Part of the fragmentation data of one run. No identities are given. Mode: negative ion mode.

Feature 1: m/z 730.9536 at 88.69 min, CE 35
652.1341 100
280.9975 64
712.1613 31
330.9282 29
670.5893 24
666.2337 24
684.7146 22
667.2714 22
643.5598 19
709.8073 19

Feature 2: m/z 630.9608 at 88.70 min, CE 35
280.9442 100
331.1160 94
613.3116 53
584.2974 49
279.3100 46
480.9955 40
563.1561 35
431.1526 27
547.0894 26
586.2739 22

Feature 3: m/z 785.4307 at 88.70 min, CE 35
454.1523 100
455.2573 83
749.5690 50
696.7210 37
767.7279 23
709.6116 16
609.3115 15
739.5657 14
725.4613 14
738.8912 13

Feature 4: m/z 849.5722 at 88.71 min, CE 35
307.2801 100
803.1985 42
277.2245 25
805.2531 11
416.9568 9
681.6000 8
720.4756 8
817.3587 7
819.5215 6
725.4231 6

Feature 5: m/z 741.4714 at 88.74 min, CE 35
505.2751 100
506.3587 57
277.1951 14
278.3248 9
281.2503 3

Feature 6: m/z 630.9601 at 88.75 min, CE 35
563.1906 100
587.7239 41
281.1830 40
546.3691 37
584.4925 29
621.4504 26
331.1353 24
431.1902 23
612.7819 20
381.1273 18

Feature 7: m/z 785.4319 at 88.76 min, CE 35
454.1317 100
455.2968 88
725.3322 44
739.2285 36
767.6123 32
749.6516 29
755.3453 29
741.2757 28
623.5522 18
416.8207 15

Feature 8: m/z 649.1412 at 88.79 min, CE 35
605.2925 100
630.7315 13
631.4511 12
602.7858 9
569.7452 8
477.1107 8
581.3587 7
591.5753 6
607.3582 6
567.2054 5

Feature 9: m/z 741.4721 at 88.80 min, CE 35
505.3373 100
506.2904 75
277.2907 10
280.1273 4
412.3314 3
253.2703 3

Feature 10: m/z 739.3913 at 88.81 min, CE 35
279.2987 100
630.9833 11
693.1519 7
459.3195 6
695.2592 6
280.3481 5
477.3016 5
720.7390 4
721.5684 4
653.0330 4

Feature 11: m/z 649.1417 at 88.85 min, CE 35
605.2969 100
631.3445 10
613.5594 7
589.0614 6
419.4355 6
503.5884 5
630.0632 5
588.4587 4
381.4157 4
587.4802 4

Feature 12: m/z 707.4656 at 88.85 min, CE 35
279.3226 100
277.3124 39
475.4054 22
689.4921 8
444.9301 8
249.2848 7
457.2879 7
221.0942 7
663.0011 6
447.3458 5

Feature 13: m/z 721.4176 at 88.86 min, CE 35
704.5253 100
703.7553 25
485.3551 7
292.3022 6
510.4785 4
486.5243 4
468.3971 4
677.6325 4
565.6323 3
527.4849 3

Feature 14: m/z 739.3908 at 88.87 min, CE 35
279.3430 100
693.4052 9
459.4275 7
709.5284 5
630.8881 5
280.3312 4
503.2187 3

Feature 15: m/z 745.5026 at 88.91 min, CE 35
279.3156 100
255.2209 93
280.2702 61
415.1382 37
256.3117 29
507.4508 26
391.4236 20
489.1938 18
682.0010 17
392.2507 15

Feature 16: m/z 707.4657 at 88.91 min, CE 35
279.2489 100
277.2875 55
457.1275 23
475.4768 22
663.1773 15
689.2001 13
686.7727 11
367.2172 9
689.9623 8
427.2064 8

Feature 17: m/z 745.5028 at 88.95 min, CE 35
279.2777 100
255.2640 90
280.2978 44
681.9781 28
415.2225 28
507.2980 20
256.3029 18
489.4279 15
508.3337 13
509.2651 13

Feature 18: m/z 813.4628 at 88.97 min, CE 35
535.3285 100
561.1534 62
533.4172 20
745.5413 13
536.2983 12
559.3905 7
792.9548 5
768.5721 4
579.3270 3

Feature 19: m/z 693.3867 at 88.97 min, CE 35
461.2359 100
443.2873 61
675.5034 26
253.1225 10
674.6443 8
207.1881 6
224.9446 5
279.3206 5
633.5430 5
429.2682 5

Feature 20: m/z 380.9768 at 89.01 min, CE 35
337.3412 100
363.4273 64
230.9370 59
169.0021 53
297.2688 34
345.3015 34
362.0752 29
336.0811 28
249.1550 20
293.2269 18

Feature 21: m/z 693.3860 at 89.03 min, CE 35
461.2310 100
675.3309 26
443.2234 17
253.0545 16
225.1619 11
207.1357 8
435.2474 5
457.3380 5
635.4111 5
633.8747 4

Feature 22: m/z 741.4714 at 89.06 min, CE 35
505.3046 100
279.2169 4

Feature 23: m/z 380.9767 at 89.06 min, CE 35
363.3780 100
168.9002 66
230.9693 57
119.1087 44
337.2031 40
336.3030 38
345.1906 29
361.9698 27
339.2243 25
312.3539 21

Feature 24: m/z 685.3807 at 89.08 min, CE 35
279.2930 100
639.2591 79
249.1276 37
638.6390 23
277.3170 22
667.3406 16
423.3704 15
278.2801 15
622.9108 13
447.3400 10

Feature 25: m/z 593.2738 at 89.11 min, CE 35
315.0002 100
241.0216 39
223.0787 29
299.0550 25
277.3251 22
549.1750 10
333.1174 7
547.0079 6
547.6592 6
531.6483 6

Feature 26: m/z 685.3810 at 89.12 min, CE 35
639.1702 100
279.2713 48
249.2556 30
278.1034 22
277.2295 12
423.3336 9
484.7277 6
625.2034 5
608.9938 5
407.0995 4

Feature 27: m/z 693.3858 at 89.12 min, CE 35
631.0046 100
463.3019 45
675.0467 13
279.2559 10
462.4392 10
461.5390 9
227.1920 8
444.2790 8
445.3315 7
635.3826 6

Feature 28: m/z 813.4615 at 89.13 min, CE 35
535.2671 100
561.3860 39
533.3232 24
745.5296 12
562.5512 8
536.4300 7
792.7629 4
534.3300 3

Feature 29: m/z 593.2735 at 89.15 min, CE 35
315.1819 100
241.1032 59
277.2374 27
223.0994 21
299.1597 21
333.1144 8
549.6080 6
575.8212 6
284.1552 5
461.4240 5

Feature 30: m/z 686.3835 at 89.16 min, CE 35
279.2847 100
640.0973 55
639.4296 28
249.2641 27
280.2979 14
668.1787 13
255.1825 12
486.0745 10
423.2757 9
623.4456 6

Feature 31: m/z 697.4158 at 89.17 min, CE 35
678.7148 100
463.2421 72
464.3902 43
655.7272 41
679.4188 41
209.0595 35
443.2773 28
617.2552 27
529.6850 23
227.2711 23

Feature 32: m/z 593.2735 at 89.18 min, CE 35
241.1243 100
316.1932 82
315.0571 69
300.1432 22
531.5288 19
224.0934 14
285.1400 12
558.3762 11
223.0473 11
229.9113 10

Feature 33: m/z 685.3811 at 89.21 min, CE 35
279.2453 100
640.2198 100
639.3022 39
255.2292 27
250.2460 15
249.2485 14
423.3738 10
256.1477 6
463.3830 6
668.0342 5

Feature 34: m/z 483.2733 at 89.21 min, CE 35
255.2437 100
153.0027 5
227.0935 5
465.3153 4
391.2799 3

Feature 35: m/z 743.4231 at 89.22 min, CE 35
507.2898 100
506.3261 31
505.2867 19
278.2797 3

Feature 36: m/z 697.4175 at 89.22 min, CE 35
679.7114 100
443.4344 78
678.9539 70
651.0230 69
653.1907 58
251.2591 54
441.2086 39
277.1774 39
279.3211 38
463.1376 36

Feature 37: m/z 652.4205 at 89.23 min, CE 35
217.2259 100
452.3124 63
355.4396 55
634.7430 16
606.5743 15
608.3054 15
633.8677 15
490.6725 13
505.4646 9
592.0557 9

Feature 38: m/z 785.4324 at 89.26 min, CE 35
455.2687 100
454.1818 66
749.4511 60
707.3919 49
766.8757 26
671.1954 23
701.0365 19
739.2264 18
456.9244 17
737.7856 10

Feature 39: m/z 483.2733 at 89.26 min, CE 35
255.2611 100
152.9144 5
227.1149 4
391.1895 3

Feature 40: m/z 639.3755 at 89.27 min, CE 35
249.2499 100
530.9525 32
621.0095 27
561.0809 25
485.1472 22
407.0724 19
597.1374 19
609.6923 18
389.4114 17
381.2646 15

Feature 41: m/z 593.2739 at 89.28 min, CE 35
315.0732 100
575.6198 79
315.8961 75
241.1680 49
277.2617 43
576.4411 41
520.3877 27
242.0368 26
548.0139 24
278.2368 22

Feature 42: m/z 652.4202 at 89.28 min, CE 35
217.2203 100
452.1264 30
355.3807 29
608.5977 15
591.7096 10
633.9211 10
634.6299 7
414.3732 6
632.2130 5
637.4329 5

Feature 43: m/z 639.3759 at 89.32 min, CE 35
249.2997 100
531.2202 32
621.5955 18
387.1593 17
617.6868 14
620.8809 10
549.5593 10
389.1868 10
431.2383 10
477.4379 9

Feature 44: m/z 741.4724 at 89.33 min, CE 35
505.2101 100
506.3028 58
277.2832 17
278.2937 7
279.2350 4
253.2759 4
413.2983 4
412.1211 3

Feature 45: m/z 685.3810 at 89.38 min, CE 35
641.1583 100
279.3412 63
280.3351 49
640.3445 48
255.2177 31
281.2605 23
249.2772 20
643.0900 18
424.3738 16
423.2332 16

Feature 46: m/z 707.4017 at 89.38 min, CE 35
277.2598 100
475.3365 89
457.2825 42
278.7652 41
689.6846 27
221.2740 25
445.2797 13
665.8325 10
239.1559 9
663.1898 8

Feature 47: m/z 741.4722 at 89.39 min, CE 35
505.3235 100
506.3090 56
278.2733 9
483.2532 5
413.4402 5
696.3976 4

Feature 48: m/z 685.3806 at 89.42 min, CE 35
640.9272 100
279.1797 53
255.2846 40
249.3128 26
639.9227 24
669.3577 20
487.2029 19
643.1072 19
409.2253 10
486.1472 10

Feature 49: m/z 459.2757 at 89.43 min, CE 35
145.0555 100
313.2104 25
441.1935 12
443.3560 8
415.4440 8
413.1854 6
205.0255 6
163.1057 5

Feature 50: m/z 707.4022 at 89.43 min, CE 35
277.3225 100
475.3735 75
457.2232 59
221.1429 32
239.1465 31
278.7291 25
689.3441 13
662.9662 10
249.1197 9
447.3541 9

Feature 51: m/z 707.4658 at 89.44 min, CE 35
475.3114 100
279.3341 90
277.2422 63
457.1773 55
689.1770 30
221.1440 23
663.1594 12
445.2711 11
545.3187 10
642.7463 9

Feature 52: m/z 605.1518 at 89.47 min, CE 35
269.1580 100
563.1755 65
473.2059 35
545.2772 32
311.1092 6
443.2292 4

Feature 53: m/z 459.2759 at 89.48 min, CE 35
145.0384 100
415.2859 18
441.1325 11
313.2734 11
163.0029 4
457.3262 3

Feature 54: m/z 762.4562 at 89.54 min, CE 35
702.3950 100
631.3298 12

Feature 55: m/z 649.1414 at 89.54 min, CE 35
605.2338 100
631.4873 10
607.3967 5
585.2167 5
603.3314 3
398.1293 3

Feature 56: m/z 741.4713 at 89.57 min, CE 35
505.3103 100
277.2851 22
279.2794 6

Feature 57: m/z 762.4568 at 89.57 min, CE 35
702.3746 100
631.4256 9
715.8592 3

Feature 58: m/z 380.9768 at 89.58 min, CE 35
337.3253 100
362.2470 71
168.9517 58
336.3484 49
230.9673 45
321.2370 41
335.1778 39
295.1082 37
342.0237 36
118.9239 30

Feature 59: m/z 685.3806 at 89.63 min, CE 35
639.1442 100
249.2653 43
423.2196 22
424.2778 18
405.7473 12
277.3011 12
407.0351 11
638.4913 8
425.3101 5
667.5215 5

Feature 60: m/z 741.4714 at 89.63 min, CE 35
505.3568 100
277.2625 17
279.3373 6
283.2857 4
413.2285 4

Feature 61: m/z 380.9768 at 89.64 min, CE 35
168.8876 100
362.2574 91
363.1619 91
337.3945 77
319.1222 46
231.1164 31
268.7963 30
259.0777 28
249.2130 25
256.1974 18

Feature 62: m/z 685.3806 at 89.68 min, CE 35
639.2009 100
279.3481 58
424.2813 45
423.3093 32
249.2674 30
638.5408 20
666.9444 15
277.2571 13
278.2903 13
405.3544 9

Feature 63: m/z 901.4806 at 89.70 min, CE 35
564.2906 100
546.1669 81
857.2110 74
881.1107 42
855.2404 32
821.1423 30
807.3876 30
617.0479 25
501.4221 19
882.8090 19

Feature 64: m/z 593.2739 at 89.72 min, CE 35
315.1945 100
241.1296 55
277.1826 32
223.0717 26
299.1951 24
333.1335 8
575.5538 7
574.7298 6
531.5108 6
549.1627 4

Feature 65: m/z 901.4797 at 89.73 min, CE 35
441.3098 100
571.3741 49
855.3640 42
881.0327 42
766.8120 39
869.3465 32
750.2864 31
881.9564 27
725.2609 21
737.2113 21

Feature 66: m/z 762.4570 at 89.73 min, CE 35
703.5186 100
702.2550 13
632.2811 11
717.4837 10
742.8875 8
727.9313 3

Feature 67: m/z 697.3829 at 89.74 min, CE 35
651.1635 100
463.2130 8
401.2755 7
678.7495 7
679.7395 6
249.1531 6
415.3505 4
349.3752 3

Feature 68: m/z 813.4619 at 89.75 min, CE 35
535.3412 100
561.2968 53
533.2521 34
534.6632 20
745.5950 13
562.3488 11
792.9695 7
579.6134 7
536.4141 6
553.2248 5

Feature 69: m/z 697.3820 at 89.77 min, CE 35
651.1141 100
679.4456 12
401.1985 6
463.2553 5
419.2277 5

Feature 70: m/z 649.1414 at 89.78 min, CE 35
605.1727 100
631.6467 13
630.8566 9
606.3318 7
602.9854 6
603.7350 6
613.4958 5
553.3925 3

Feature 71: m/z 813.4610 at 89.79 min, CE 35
535.3763 100
561.2556 56
533.3904 19
562.4008 7
534.2027 7
777.3795 6
792.8984 5
227.0593 4
536.4119 4
793.5789 4

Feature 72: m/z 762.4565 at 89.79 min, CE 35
703.4270 100
632.4166 11
717.3071 10
702.8036 8
241.9303 3

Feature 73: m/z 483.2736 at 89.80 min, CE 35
255.1913 100
465.3166 12
152.9201 5
349.2954 4
227.0824 4
391.3336 4

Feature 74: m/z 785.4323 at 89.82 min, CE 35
707.3001 100
455.1437 79
453.9769 31
371.3263 19
767.3328 19
457.2402 12
475.4492 11
738.9913 11
749.5822 10
235.9703 9

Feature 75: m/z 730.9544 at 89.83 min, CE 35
381.0064 100
331.0161 87
418.9622 70
712.9400 69
531.2766 68
283.1825 67
581.0999 66
693.3691 65
269.0689 64
279.0079 58

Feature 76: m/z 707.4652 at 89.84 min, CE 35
279.2518 100
475.4112 79
277.3043 77
457.2775 29
221.1168 20
643.4283 16
447.1836 14
445.4207 10
688.9483 9
647.2436 8

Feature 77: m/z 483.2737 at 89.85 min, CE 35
255.2198 100
465.3194 15
152.8924 9
391.2266 5
227.1227 4

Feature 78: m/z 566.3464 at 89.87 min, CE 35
506.3591 100

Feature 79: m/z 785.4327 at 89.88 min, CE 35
707.3365 100
454.2951 56
455.2430 42
748.8748 34
457.2878 22
725.4011 20
767.4383 18
745.3023 11
249.1021 11
384.2529 11

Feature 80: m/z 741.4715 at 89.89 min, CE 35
505.2704 100
506.3437 64
277.3007 13
278.3282 7
414.2941 4
279.3376 4
483.3781 4

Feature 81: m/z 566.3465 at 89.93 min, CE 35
506.3274 100

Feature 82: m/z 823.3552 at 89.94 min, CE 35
269.0178 100
691.3389 51
563.1998 35
545.2230 15
567.3194 13
762.4566 13
585.1841 12
443.0510 6
564.0331 6
397.3138 5

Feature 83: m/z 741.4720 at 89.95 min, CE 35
505.2870 100
506.4297 58
413.3258 5
279.3011 5
283.3502 3

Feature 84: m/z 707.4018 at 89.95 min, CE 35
277.2674 100
475.3722 73
457.3351 51
221.2114 31
278.7430 19
445.2901 18
663.6367 17
427.3666 15
249.1776 15
239.0474 13

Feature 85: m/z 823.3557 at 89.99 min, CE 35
269.0972 100
691.4124 56
563.1411 35
762.3987 19
545.2258 17
585.2983 15
673.2454 15
567.2220 8
443.2284 6
311.0417 6

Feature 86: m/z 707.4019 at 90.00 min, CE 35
277.2878 100
279.3275 87
475.4028 82
457.2196 56
447.3477 19
221.0894 18
445.3672 15
689.6673 13
249.2030 11
239.2760 11

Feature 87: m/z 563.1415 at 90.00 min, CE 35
269.0574 100
431.3010 20
365.2994 4
347.3831 3
310.9792 3
543.0972 3
545.5811 3

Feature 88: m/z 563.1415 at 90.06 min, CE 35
269.0688 100
431.2249 20
311.1005 4

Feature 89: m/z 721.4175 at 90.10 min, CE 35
461.2856 100
443.2743 93
277.3302 73
225.2252 54
484.4816 28
253.2725 18
703.5709 13
675.8300 9
549.6882 8
255.3117 8

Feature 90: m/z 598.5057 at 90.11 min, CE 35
552.4456 100
580.5687 19
562.5298 3

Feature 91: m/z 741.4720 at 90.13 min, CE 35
505.2804 100
277.2581 15
279.3422 6
413.3248 4
253.3034 3

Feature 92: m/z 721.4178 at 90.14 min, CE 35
443.3384 100
225.2017 99
461.3499 64
277.3372 56
484.3176 50
703.4429 45
485.3218 25
702.7836 18
281.0003 16
207.1700 15

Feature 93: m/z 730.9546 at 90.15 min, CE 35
712.2164 100
331.0615 76
713.7264 63
368.7250 56
625.3705 53
381.0497 52
684.2564 49
713.0746 39
566.3016 32
662.5776 31

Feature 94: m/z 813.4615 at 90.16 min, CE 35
535.2874 100
563.4697 34
537.4327 33
765.3591 21
561.2956 19
534.4975 17
536.2509 16
562.5684 14
771.3952 9
580.8461 7

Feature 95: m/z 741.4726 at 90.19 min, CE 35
505.3695 100
277.2678 19
279.3145 4

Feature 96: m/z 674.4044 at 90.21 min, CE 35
279.3138 100
215.1576 78
476.2920 31
412.0774 6
655.9467 5
630.0534 4
656.7430 4
628.2759 3

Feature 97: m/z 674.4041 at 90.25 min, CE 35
279.2205 100
215.1000 75
476.3597 34
394.3369 10
196.9901 5
393.0366 4
628.1696 3
656.2773 3
412.0848 3

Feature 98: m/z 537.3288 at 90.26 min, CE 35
491.1395 100
519.2379 17
521.4628 14
253.1090 9
493.3812 6
522.3755 4
517.2922 4

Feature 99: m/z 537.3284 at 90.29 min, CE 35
491.0814 100
519.4066 15
493.4852 10
253.0960 9
509.0176 8
517.1111 3
521.5370 3

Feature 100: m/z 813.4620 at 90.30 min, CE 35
535.1790 100
561.2477 45
533.5210 24
536.1359 13
745.5863 12
752.6780 6
777.3453 6
226.8823 5
439.7233 5
559.4535 4

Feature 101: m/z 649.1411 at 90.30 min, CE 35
605.2174 100
604.3154 13
255.1283 7
603.1976 6
545.5474 6
629.0161 6
411.1436 6
313.3032 5
383.4478 5
587.5134 4

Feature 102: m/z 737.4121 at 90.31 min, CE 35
477.2561 100
277.3229 59
719.5242 57
718.6910 23
459.2761 18
575.5103 12
501.2397 9
693.1602 8
279.2794 7
679.3977 7

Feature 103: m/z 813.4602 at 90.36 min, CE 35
535.2264 100
561.4267 38
533.2878 27
227.0236 10
745.1451 9
559.3996 8
792.9867 5
560.2311 4
562.3699 4
536.0164 4

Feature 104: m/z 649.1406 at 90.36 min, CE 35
605.1647 100
631.6843 8
564.6644 7
613.1533 7
630.0801 7
610.9958 5
603.1623 4
267.1671 4
594.3223 4

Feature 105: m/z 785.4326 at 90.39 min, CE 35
707.3616 100
455.1386 49
454.2948 39
767.4207 27
709.9641 21
724.9634 15
431.2124 10
737.5092 9
548.1553 9
727.2293 8

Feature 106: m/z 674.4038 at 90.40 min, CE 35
279.2121 100
215.2049 84
439.2403 78
280.3301 44
476.3090 38
477.2856 18
216.1707 12
347.2386 5
394.2711 5
655.1423 4

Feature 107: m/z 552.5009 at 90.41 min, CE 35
310.2924 100
255.1357 98
265.2104 73
298.3730 65
516.4020 42
534.3141 35
520.3975 20
296.3235 19
535.3245 18
508.4636 8

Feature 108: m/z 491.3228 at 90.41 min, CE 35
255.2892 100
253.2087 7
445.3856 6
473.4573 6
475.2243 4

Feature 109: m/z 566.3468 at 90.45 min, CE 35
506.4391 100

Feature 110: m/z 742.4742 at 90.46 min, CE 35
505.3097 100
506.3123 56
277.2651 14
278.1951 9
674.3983 5
696.2414 4

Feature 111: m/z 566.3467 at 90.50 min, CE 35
506.3430 100

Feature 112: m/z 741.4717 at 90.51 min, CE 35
505.3107 100
506.3934 56
277.3292 10
674.4542 10
696.2310 4
487.2260 3
278.2706 3

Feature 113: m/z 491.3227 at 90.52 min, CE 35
255.2748 100
473.1574 5
253.2659 4
447.3609 4
455.3313 4
456.0929 4

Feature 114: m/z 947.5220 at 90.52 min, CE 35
423.3052 100
882.9888 89
903.1825 62
669.5545 39
592.8776 38
388.0663 34
663.7226 34
639.1646 31
279.2775 26
927.9421 23

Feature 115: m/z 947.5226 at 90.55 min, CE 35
929.4443 100
645.0615 58
778.3351 46
911.9135 44
675.9906 35
901.3849 33
787.2040 29
863.0782 23
520.9838 23

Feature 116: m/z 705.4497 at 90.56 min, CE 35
277.3102 100
475.3374 32
278.7533 14
445.4234 13
663.3439 9
689.6940 8
645.2806 8
386.3319 7
537.6067 6
671.3897 6

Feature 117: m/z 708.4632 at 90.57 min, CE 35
279.3213 100
280.2966 19
249.2191 15
475.4226 11
446.2121 10
689.9974 10
661.9085 7
664.5835 6
406.1308 6
647.6304 6

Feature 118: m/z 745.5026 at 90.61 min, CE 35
279.2409 100
255.2901 75
415.2587 42
280.2514 41
256.2607 26
508.1866 23
507.3279 21
510.2946 14
509.2969 13
489.1770 11

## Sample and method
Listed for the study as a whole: Petroselinum crispum, blank sample
Mass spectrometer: LTQ-FT (Thermo Fisher Scientific)
This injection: treatment: greenhouse grown, 34S labeled; cultivar: Paramount; organism: Petroselinum crispum; tissue: shoot
Title: LC-MS analysis of parsley
